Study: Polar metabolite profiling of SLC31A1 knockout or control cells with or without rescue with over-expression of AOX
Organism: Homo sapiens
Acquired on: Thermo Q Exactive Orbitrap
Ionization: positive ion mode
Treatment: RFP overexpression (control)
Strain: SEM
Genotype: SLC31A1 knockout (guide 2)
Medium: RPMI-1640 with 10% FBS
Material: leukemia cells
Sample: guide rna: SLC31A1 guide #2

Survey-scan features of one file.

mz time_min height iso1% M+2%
202.918 19.69 5.7e4 - -
143.082 19.74 3.0e4 - -
125.038 19.74 2.6e4 - -
416.830 19.77 2.4e4 - -
376.837 19.77 2.4e4 - -
143.040 19.79 2.8e5 - -
239.139 19.79 1.8e5 15 -
141.051 19.79 3.1e4 - -
194.085 19.79 3.0e4 - -
322.878 19.79 2.9e4 - -
165.068 19.79 2.8e4 - -
454.814 19.79 2.7e4 - -
168.123 19.79 2.7e4 - -
214.091 19.79 2.5e4 - -
172.116 19.79 2.5e4 - -
312.900 19.82 7.2e4 - -
460.821 19.82 3.6e4 - -
394.846 19.82 3.6e4 - -
316.870 19.82 2.8e4 - -
202.934 19.82 2.5e4 - -
180.904 19.82 2.4e4 - -
362.897 19.85 6.5e4 - -
300.896 19.85 4.3e4 - -
160.097 19.85 2.6e4 - -
257.038 19.87 3.6e4 - -
139.050 19.87 3.0e4 - -
139.018 19.90 4.2e4 - -
213.099 19.90 3.7e4 - -
280.983 19.90 2.9e4 - -
331.944 19.90 2.8e4 - -
296.925 19.93 1.6e5 - -
186.944 19.93 9.1e4 - -
218.949 19.93 9.0e4 - -
198.001 19.93 7.3e4 - -
438.839 19.93 7.2e4 - -
180.045 19.93 5.5e4 - -
166.064 19.93 4.3e4 - -
418.892 19.93 3.4e4 - -
120.024 19.93 3.1e4 - -
216.011 19.93 2.8e4 - -
142.948 19.93 2.6e4 - -
179.061 19.95 1.5e5 - -
182.078 19.95 1.1e5 - -
378.872 19.95 8.2e4 - -
390.876 19.95 7.3e4 - -
293.989 19.95 2.7e4 - -
340.915 19.95 2.6e4 - -
119.040 19.98 6.9e4 - -
190.107 19.98 4.8e4 - -
164.930 19.98 3.8e4 - -
215.028 19.98 3.8e4 - -
